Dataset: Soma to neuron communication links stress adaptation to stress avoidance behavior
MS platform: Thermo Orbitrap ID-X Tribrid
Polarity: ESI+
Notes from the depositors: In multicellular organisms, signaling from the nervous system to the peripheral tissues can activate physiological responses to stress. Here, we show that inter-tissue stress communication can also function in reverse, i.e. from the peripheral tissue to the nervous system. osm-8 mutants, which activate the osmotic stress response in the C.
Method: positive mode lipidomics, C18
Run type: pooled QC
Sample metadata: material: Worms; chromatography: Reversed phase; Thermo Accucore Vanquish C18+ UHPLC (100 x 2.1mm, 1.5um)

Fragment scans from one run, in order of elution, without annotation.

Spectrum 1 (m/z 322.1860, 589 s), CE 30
ProductMz	intensity (%)
54.5589	96
63.2669	86
82.7835	100
121.0805	95

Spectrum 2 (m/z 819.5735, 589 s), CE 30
ProductMz	intensity (%)
86.0964	4
125.0001	3
184.0731	100
185.0765	3

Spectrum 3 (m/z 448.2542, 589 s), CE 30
ProductMz	intensity (%)
51.0215	25
63.9251	28
88.1118	100
111.9339	29
142.8626	27
155.1164	29

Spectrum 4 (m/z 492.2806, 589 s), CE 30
ProductMz	intensity (%)
102.1269	100
153.0741	66
235.7713	56
257.9384	50
271.7253	53

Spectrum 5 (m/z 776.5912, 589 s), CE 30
ProductMz	intensity (%)
184.0730	100
332.9882	7
401.9988	8
718.5454	10

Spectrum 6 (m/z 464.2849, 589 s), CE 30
ProductMz	intensity (%)
51.3736	95
57.0470	100
78.6237	95
149.7958	90
187.0677	95
449.8775	91

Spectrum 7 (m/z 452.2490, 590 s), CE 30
ProductMz	intensity (%)
51.7209	100
53.1800	92
99.7860	81
239.1455	70

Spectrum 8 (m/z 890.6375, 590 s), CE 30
ProductMz	intensity (%)
184.0730	100
184.2149	9
185.0762	15
185.8176	9
250.7709	8

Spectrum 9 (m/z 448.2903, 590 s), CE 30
ProductMz	intensity (%)
80.4704	34
88.1119	100
108.6262	37
142.9181	37
211.6494	37
268.5614	41
347.4932	38

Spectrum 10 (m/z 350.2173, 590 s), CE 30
ProductMz	intensity (%)
58.0265	91
114.6782	87
119.3527	93
247.1466	100

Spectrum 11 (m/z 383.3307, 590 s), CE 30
ProductMz	intensity (%)
63.0133	19
184.0442	20
210.9074	18
383.3321	100

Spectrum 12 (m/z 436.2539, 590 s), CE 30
ProductMz	intensity (%)
135.0443	35
149.0234	100
291.0618	32
386.4005	30

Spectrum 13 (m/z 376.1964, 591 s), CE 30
ProductMz	intensity (%)
52.4841	60
73.1114	56
88.1120	100
97.8175	58

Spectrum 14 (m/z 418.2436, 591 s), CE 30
ProductMz	intensity (%)
88.1121	100
272.8789	64
341.3561	62
350.6560	71

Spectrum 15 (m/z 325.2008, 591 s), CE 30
ProductMz	intensity (%)
72.3876	100
158.3239	95

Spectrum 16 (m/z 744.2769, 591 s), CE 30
ProductMz	intensity (%)
86.0963	2
184.0733	100

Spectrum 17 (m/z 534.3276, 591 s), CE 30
ProductMz	intensity (%)
73.9057	80
104.8548	77
113.0075	77
429.6541	100

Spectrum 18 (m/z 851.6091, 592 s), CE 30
ProductMz	intensity (%)
105.9219	15
170.0579	52
184.0737	50
283.2748	13
339.2901	32
340.2939	21
352.0462	15
391.9648	14
582.6053	13
623.5098	27
624.5081	100

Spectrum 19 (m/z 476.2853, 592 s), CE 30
ProductMz	intensity (%)
111.4912	100
210.1265	90

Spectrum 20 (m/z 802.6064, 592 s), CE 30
ProductMz	intensity (%)
97.8573	10
184.0734	100
310.9063	9
345.1748	10
428.9368	9
742.9997	10

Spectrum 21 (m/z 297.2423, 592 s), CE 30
ProductMz	intensity (%)
84.5150	95
103.4323	89
183.4120	85
217.0889	100

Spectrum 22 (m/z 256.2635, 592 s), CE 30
ProductMz	intensity (%)
51.2886	21
54.5835	17
62.9763	18
144.6671	19
246.8382	17
247.4707	19
256.2635	100

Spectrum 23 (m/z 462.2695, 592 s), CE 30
ProductMz	intensity (%)
52.8114	93
57.6208	87
69.5034	83
82.6530	99
112.7658	100
123.4627	98
254.1169	89
261.3126	86

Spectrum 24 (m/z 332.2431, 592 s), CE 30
ProductMz	intensity (%)
69.4937	80
83.2584	76
104.0136	95
154.9189	73
169.0859	100

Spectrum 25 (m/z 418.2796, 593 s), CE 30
ProductMz	intensity (%)
88.1118	100
94.9033	52
99.0444	82
183.0453	57
302.1773	58

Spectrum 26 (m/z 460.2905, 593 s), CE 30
ProductMz	intensity (%)
50.0593	78
159.0654	96
227.5912	86
312.9981	100

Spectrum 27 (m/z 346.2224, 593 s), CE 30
ProductMz	intensity (%)
63.8788	100
65.1487	95
66.8299	73
145.2824	91
221.0413	78
235.4205	80
334.7475	82

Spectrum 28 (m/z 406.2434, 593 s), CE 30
ProductMz	intensity (%)
55.3134	89
78.3754	87
87.5678	94
103.7486	83
165.1440	93
226.6501	87
252.0113	100

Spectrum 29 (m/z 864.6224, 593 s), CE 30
ProductMz	intensity (%)
101.9100	4
176.1174	4
184.0731	100
190.2342	4
519.1450	4
806.5764	6

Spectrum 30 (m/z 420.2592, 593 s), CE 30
ProductMz	intensity (%)
80.4015	100
151.8438	67
196.0068	68
274.4680	85
290.3186	73

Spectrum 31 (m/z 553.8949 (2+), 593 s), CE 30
ProductMz	intensity (%)
118.9142	16
123.1170	49
150.0410	17
202.1069	34
219.8015	14
247.4768	15
283.2623	17
284.1852	28
335.0252	15
340.3209	92
353.2958	22
453.8434	100
453.9119	17
454.3424	50
485.2859	39
553.8963	56
685.3842	22

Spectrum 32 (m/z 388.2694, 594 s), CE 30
ProductMz	intensity (%)
88.1118	100
129.1454	30
176.2216	36
180.0474	33
231.2629	37

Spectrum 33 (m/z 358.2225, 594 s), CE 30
ProductMz	intensity (%)
61.7075	49
72.0484	50
88.1119	100

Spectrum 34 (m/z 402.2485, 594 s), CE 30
ProductMz	intensity (%)
53.8850	42
88.1120	100
101.1595	48
162.7620	53
355.3463	40

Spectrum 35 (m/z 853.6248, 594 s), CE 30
ProductMz	intensity (%)
95.0855	4
146.9815	44
184.0734	30
185.0780	3
227.1018	2
649.5175	10
671.5009	100
795.4903	26

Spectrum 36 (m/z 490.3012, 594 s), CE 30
ProductMz	intensity (%)
55.7995	53
56.7549	55
62.3806	55
69.4303	65
88.1121	100
411.0378	62

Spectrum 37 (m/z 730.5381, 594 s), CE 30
ProductMz	intensity (%)
132.9977	10
184.0734	100

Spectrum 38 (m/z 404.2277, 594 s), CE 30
ProductMz	intensity (%)
54.3859	81
60.5085	83
67.8620	100
88.1118	87

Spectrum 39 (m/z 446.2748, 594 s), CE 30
ProductMz	intensity (%)
88.1119	100
109.4123	45
152.6534	48
329.1864	46

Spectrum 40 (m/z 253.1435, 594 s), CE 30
ProductMz	intensity (%)
55.2085	82
57.0440	94
82.3495	92
135.0560	100

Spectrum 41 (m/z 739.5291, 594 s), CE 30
ProductMz	intensity (%)
81.9774	37
86.0964	34
119.0864	42
146.9819	55
150.9866	32
190.0862	34
299.7694	34
557.4482	46
598.4921	100

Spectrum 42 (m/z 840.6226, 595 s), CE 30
ProductMz	intensity (%)
184.0732	100
185.0776	4
371.2783	3
502.2362	4
782.5705	5

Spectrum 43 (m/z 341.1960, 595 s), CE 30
ProductMz	intensity (%)
67.0351	100
86.5083	89
97.2119	79
115.0747	88
120.3368	86

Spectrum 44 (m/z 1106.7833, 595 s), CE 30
ProductMz	intensity (%)
123.1169	22
199.1223	12
283.2617	14
284.1861	60
285.1817	13
336.0459	12
340.3197	99
485.2905	23
623.4991	16
1106.7860	100

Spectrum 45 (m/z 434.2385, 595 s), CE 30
ProductMz	intensity (%)
74.0965	93
88.1119	100
178.8298	84
313.1204	89

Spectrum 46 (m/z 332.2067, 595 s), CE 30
ProductMz	intensity (%)
86.4042	52
89.8872	53
93.3677	63
169.0854	100

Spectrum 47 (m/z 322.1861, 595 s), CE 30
ProductMz	intensity (%)
52.7201	88
65.7196	86
75.4936	91
95.1128	86
104.1815	77
196.7134	100

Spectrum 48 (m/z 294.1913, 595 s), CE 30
ProductMz	intensity (%)
54.8356	67
93.3315	73
152.1496	100

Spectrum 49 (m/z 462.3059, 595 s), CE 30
ProductMz	intensity (%)
88.1114	92
88.9292	82
99.0990	94
319.2387	100

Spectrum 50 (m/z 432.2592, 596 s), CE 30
ProductMz	intensity (%)
88.1118	100
99.0437	28
113.0085	33
145.8418	30
274.9904	26

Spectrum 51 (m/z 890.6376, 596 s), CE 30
ProductMz	intensity (%)
184.0731	100
832.5848	5

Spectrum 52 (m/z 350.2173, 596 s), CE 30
ProductMz	intensity (%)
50.0223	92
51.6647	100
61.7218	92
85.7688	93
86.0677	99
94.3553	87

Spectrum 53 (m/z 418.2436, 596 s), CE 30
ProductMz	intensity (%)
58.4305	78
80.5760	78
80.6374	86
100.2152	84
123.0809	100
211.8381	87
367.2659	76

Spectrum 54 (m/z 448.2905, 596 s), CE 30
ProductMz	intensity (%)
57.9243	30
88.1120	100
108.8894	30
180.0962	31
340.9562	29
376.9224	29

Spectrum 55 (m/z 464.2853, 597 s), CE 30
ProductMz	intensity (%)
82.1987	81
83.9730	74
88.1122	100
412.8156	90

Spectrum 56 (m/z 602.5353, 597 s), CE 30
ProductMz	intensity (%)
68.0287	88
77.7229	87
127.4012	90
189.0870	100

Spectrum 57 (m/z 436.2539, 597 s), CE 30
ProductMz	intensity (%)
65.9930	23
149.0234	100
186.9077	25
341.1752	30

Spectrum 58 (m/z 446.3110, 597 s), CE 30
ProductMz	intensity (%)
88.1120	100
89.9370	54
102.1274	50
194.0566	50
297.9597	44

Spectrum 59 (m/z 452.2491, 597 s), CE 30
ProductMz	intensity (%)
59.0001	76
65.9255	88
112.4341	77
214.5416	85
333.2221	100

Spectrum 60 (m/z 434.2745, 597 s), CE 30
ProductMz	intensity (%)
88.1120	100
97.0650	47
100.9654	44
194.8948	45

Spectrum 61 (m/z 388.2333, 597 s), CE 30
ProductMz	intensity (%)
52.0581	25
88.1117	100
91.9096	24
122.1587	29
138.8279	27
225.0439	28
379.9684	30

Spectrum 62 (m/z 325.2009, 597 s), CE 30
ProductMz	intensity (%)
50.8396	89
54.4978	88
92.0687	100
120.7168	100
121.5230	98

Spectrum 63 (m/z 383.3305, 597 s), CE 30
ProductMz	intensity (%)
54.3426	21
63.2953	20
171.5802	17
383.3305	100

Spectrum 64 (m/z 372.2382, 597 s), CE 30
ProductMz	intensity (%)
70.0910	38
70.8989	30
84.0961	36
88.1119	100
272.8795	34
344.9424	38

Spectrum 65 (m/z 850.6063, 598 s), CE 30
ProductMz	intensity (%)
170.0582	36
184.0725	28
330.3161	11
339.2906	31
623.5040	100
829.8299	10

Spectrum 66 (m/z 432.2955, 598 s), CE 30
ProductMz	intensity (%)
57.5535	27
58.7053	29
87.9549	24
88.1120	100
282.6457	27
358.6843	26

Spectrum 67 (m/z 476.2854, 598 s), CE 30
ProductMz	intensity (%)
88.1117	100
166.9877	69
175.1123	75
185.9391	72

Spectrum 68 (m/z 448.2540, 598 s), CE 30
ProductMz	intensity (%)
50.0313	29
51.4748	30
53.6899	30
88.1119	100
97.7025	31
252.6311	29

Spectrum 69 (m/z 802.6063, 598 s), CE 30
ProductMz	intensity (%)
89.7586	5
126.9211	4
165.7636	5
184.0729	100
295.6582	4
744.5604	8

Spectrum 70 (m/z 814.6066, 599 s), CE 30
ProductMz	intensity (%)
184.0730	100
192.0394	7
465.9777	7
637.6532	7
756.5289	8

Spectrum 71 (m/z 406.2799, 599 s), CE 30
ProductMz	intensity (%)
63.8179	57
88.1120	100
89.5141	48
113.0594	51
168.7058	53

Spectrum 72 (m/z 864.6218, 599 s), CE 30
ProductMz	intensity (%)
149.8902	5
184.0732	100
315.7972	5
349.2417	4
806.5652	7

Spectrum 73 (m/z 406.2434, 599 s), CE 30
ProductMz	intensity (%)
66.1879	73
70.6746	68
74.4070	81
94.8547	70
101.2522	100
113.5571	78
198.3891	76

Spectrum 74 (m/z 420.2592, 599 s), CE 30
ProductMz	intensity (%)
72.8789	96
74.6382	97
131.0590	95
169.0779	100
249.6818	98
